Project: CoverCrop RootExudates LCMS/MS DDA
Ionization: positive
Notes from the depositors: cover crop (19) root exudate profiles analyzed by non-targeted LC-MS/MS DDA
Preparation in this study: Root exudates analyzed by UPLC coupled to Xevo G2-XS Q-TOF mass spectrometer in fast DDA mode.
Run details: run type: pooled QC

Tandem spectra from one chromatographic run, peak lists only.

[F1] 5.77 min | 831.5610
mz_array: [326.172, 445.147, 542.240, 573.023, 613.237, 685.102, 698.903, 736.988, 738.947, 751.453, 753.340, 810.373, 822.942, 831.565]
intensity_array: [7, 13, 8, 8, 13, 8, 8, 17, 9, 8, 12, 8, 10, 1000]

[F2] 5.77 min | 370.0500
mz_array: [100.114, 114.093, 115.099, 138.124, 149.028, 166.120, 182.160, 198.885, 203.144, 208.143, 209.163, 210.154, 223.147, 352.220]
intensity_array: [344, 1000, 160, 186, 194, 188, 160, 186, 130, 123, 244, 193, 121, 137]

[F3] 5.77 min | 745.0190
mz_array: [385.761, 502.327, 505.763, 542.371, 555.646, 574.324, 587.577, 591.661, 604.418, 639.948, 678.354, 680.177, 724.042, 745.026]
intensity_array: [10, 10, 10, 10, 15, 12, 13, 13, 19, 9, 11, 11, 13, 1000]

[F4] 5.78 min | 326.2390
mz_array: [101.129, 105.070, 114.099, 131.085, 160.990, 199.122, 204.985, 208.169, 208.178, 209.174, 226.183, 227.186, 291.199, 310.113]
intensity_array: [79, 58, 51, 53, 62, 87, 59, 1000, 364, 174, 148, 54, 50, 84]

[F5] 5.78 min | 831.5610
mz_array: [243.087, 457.102, 473.394, 517.188, 578.291, 595.042, 766.309, 770.366, 778.227, 787.406, 790.438, 818.183, 823.240, 831.568]
intensity_array: [7, 7, 7, 8, 6, 10, 7, 12, 7, 7, 7, 7, 7, 1000]

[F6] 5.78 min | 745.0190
mz_array: [329.184, 494.888, 536.583, 556.860, 579.861, 617.179, 622.169, 630.933, 681.215, 702.713, 717.978, 718.199, 728.287, 745.027]
intensity_array: [10, 9, 9, 8, 9, 7, 10, 15, 10, 9, 14, 19, 8, 1000]

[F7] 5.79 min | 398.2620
mz_array: [123.125, 135.115, 152.144, 170.155, 170.166, 171.168, 188.167, 199.164, 252.201, 262.184, 280.189, 281.195, 298.199, 316.214]
intensity_array: [160, 438, 305, 548, 168, 181, 605, 141, 146, 540, 1000, 282, 201, 703]

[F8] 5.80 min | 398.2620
mz_array: [95.084, 107.091, 124.074, 135.121, 140.076, 170.153, 170.162, 188.168, 280.191, 280.209, 281.196, 298.201, 298.215, 316.212]
intensity_array: [97, 152, 162, 476, 97, 324, 426, 1000, 663, 99, 190, 174, 186, 178]

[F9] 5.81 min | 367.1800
mz_array: [79.063, 123.048, 142.948, 186.017, 269.132, 274.178, 279.154, 282.210, 285.096, 286.148, 295.109, 320.188, 326.973, 349.229]
intensity_array: [1000, 498, 469, 518, 481, 518, 482, 778, 506, 482, 543, 889, 506, 679]

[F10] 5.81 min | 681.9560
mz_array: [148.053, 210.110, 251.090, 353.128, 441.196, 497.188, 504.290, 542.274, 622.216, 624.942, 629.179, 660.287, 664.234, 664.286]
intensity_array: [411, 367, 367, 400, 422, 367, 367, 1000, 378, 378, 466, 433, 466, 489]

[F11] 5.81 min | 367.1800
mz_array: [159.082, 187.156, 209.060, 235.137, 236.143, 279.167, 281.098, 302.118, 307.163, 308.272, 326.147, 326.179, 349.202, 367.185]
intensity_array: [511, 544, 866, 866, 522, 622, 600, 533, 600, 544, 500, 500, 1000, 844]

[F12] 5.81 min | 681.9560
mz_array: [173.092, 237.090, 314.125, 335.152, 380.165, 387.165, 405.125, 422.689, 461.242, 526.390, 541.871, 546.186, 673.018, 681.965]
intensity_array: [11, 12, 12, 16, 15, 12, 15, 21, 11, 18, 20, 11, 17, 1000]

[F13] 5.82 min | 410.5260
mz_array: [114.096, 121.111, 159.149, 221.139, 229.049, 247.060, 253.152, 254.226, 281.199, 285.088, 290.187, 302.223, 337.119, 398.823]
intensity_array: [653, 279, 218, 246, 224, 1000, 218, 213, 328, 268, 251, 218, 218, 224]

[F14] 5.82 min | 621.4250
mz_array: [114.091, 433.817, 436.327, 492.373, 499.364, 521.382, 521.895, 548.912, 549.403, 581.143, 603.282, 612.445, 613.436, 621.423]
intensity_array: [280, 217, 359, 473, 224, 305, 362, 401, 383, 265, 295, 335, 332, 1000]

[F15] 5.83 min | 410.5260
mz_array: [114.092, 114.106, 121.073, 125.105, 149.024, 153.093, 182.166, 209.165, 238.220, 247.069, 257.235, 365.160, 371.171, 392.335]
intensity_array: [1000, 398, 356, 375, 362, 325, 393, 427, 442, 297, 319, 313, 319, 602]

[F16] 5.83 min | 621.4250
mz_array: [228.159, 379.282, 436.316, 492.350, 492.862, 521.382, 521.866, 548.905, 549.399, 556.393, 612.433, 612.452, 612.939, 613.426]
intensity_array: [531, 413, 410, 441, 583, 763, 395, 659, 1000, 568, 619, 822, 365, 600]

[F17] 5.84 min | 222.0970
mz_array: [122.024, 137.021, 151.044, 165.075, 166.078, 166.087, 179.094, 190.063, 195.094, 206.099, 207.099, 207.107, 208.106, 222.100]
intensity_array: [72, 144, 81, 298, 104, 107, 100, 92, 106, 191, 407, 1000, 105, 83]

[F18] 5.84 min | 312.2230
mz_array: [107.092, 119.087, 126.069, 131.092, 138.128, 166.118, 166.131, 167.130, 184.133, 185.144, 230.178, 230.229, 248.999, 266.100]
intensity_array: [151, 88, 134, 137, 143, 491, 257, 148, 1000, 77, 80, 76, 154, 74]

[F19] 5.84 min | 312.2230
mz_array: [94.071, 100.119, 109.063, 132.054, 149.132, 156.891, 166.126, 167.129, 184.134, 184.151, 188.079, 212.104, 225.127, 239.132]
intensity_array: [72, 88, 95, 105, 146, 79, 783, 89, 1000, 133, 77, 74, 88, 84]

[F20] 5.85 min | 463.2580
mz_array: [96.092, 100.116, 114.093, 149.025, 207.061, 228.165, 234.207, 254.223, 265.112, 350.261, 387.754, 439.364, 442.283, 445.298]
intensity_array: [504, 546, 675, 1000, 427, 455, 487, 384, 881, 393, 589, 640, 402, 546]

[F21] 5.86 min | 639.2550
mz_array: [121.073, 201.051, 201.059, 323.091, 352.159, 364.109, 364.124, 460.170, 474.198, 488.172, 489.180, 502.196, 552.034, 590.933]
intensity_array: [65, 97, 260, 70, 59, 70, 65, 103, 87, 1000, 309, 69, 57, 60]

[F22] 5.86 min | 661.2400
mz_array: [273.076, 332.259, 366.190, 376.141, 510.430, 552.161, 562.275, 564.716, 568.124, 614.118, 632.420, 638.941, 648.599, 652.475]
intensity_array: [411, 336, 654, 327, 383, 318, 336, 346, 346, 467, 523, 1000, 944, 346]

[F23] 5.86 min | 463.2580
mz_array: [112.113, 114.092, 149.020, 196.172, 200.135, 207.067, 229.053, 245.056, 247.056, 264.161, 265.110, 266.194, 336.888, 442.253]
intensity_array: [509, 588, 341, 263, 263, 383, 551, 263, 371, 335, 1000, 269, 317, 479]

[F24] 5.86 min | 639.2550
mz_array: [201.057, 323.083, 364.122, 405.082, 418.672, 460.187, 474.192, 475.189, 488.154, 488.173, 489.180, 540.321, 552.932, 600.615]
intensity_array: [315, 69, 217, 59, 58, 116, 93, 77, 307, 1000, 180, 77, 80, 69]

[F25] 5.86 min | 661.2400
mz_array: [218.066, 243.123, 254.013, 319.833, 357.289, 387.810, 480.144, 492.946, 518.371, 572.288, 578.426, 593.685, 619.098, 638.943]
intensity_array: [461, 382, 393, 1000, 348, 640, 539, 438, 943, 550, 472, 382, 652, 562]

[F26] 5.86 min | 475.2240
mz_array: [149.025, 210.158, 230.058, 255.077, 263.094, 265.106, 266.114, 273.122, 295.066, 311.923, 365.139, 389.299, 403.235, 452.150]
intensity_array: [535, 411, 652, 518, 723, 1000, 464, 562, 491, 446, 500, 438, 482, 545]

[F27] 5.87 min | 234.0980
mz_array: [71.064, 134.093, 135.037, 136.115, 141.081, 153.136, 153.148, 175.140, 217.089, 218.094, 218.102, 219.104, 232.105, 232.116]
intensity_array: [86, 103, 61, 1000, 59, 160, 136, 91, 227, 114, 307, 104, 190, 296]

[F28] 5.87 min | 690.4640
mz_array: [86.102, 181.051, 351.174, 401.308, 427.099, 492.858, 526.158, 546.241, 548.624, 596.399, 627.867, 633.454, 643.144, 650.262]
intensity_array: [579, 355, 383, 1000, 327, 523, 411, 682, 374, 308, 327, 430, 458, 337]

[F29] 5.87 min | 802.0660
mz_array: [127.074, 167.107, 331.199, 420.256, 497.272, 646.481, 703.837, 743.749, 748.912, 757.313, 757.362, 759.262, 785.170, 802.072]
intensity_array: [11, 16, 12, 12, 12, 25, 12, 11, 13, 20, 13, 13, 16, 1000]

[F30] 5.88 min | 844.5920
mz_array: [207.070, 425.086, 466.241, 535.348, 591.878, 638.867, 656.138, 662.940, 703.369, 716.875, 787.092, 790.542, 837.266, 837.483]
intensity_array: [410, 579, 398, 374, 591, 699, 470, 422, 422, 434, 386, 1000, 386, 434]
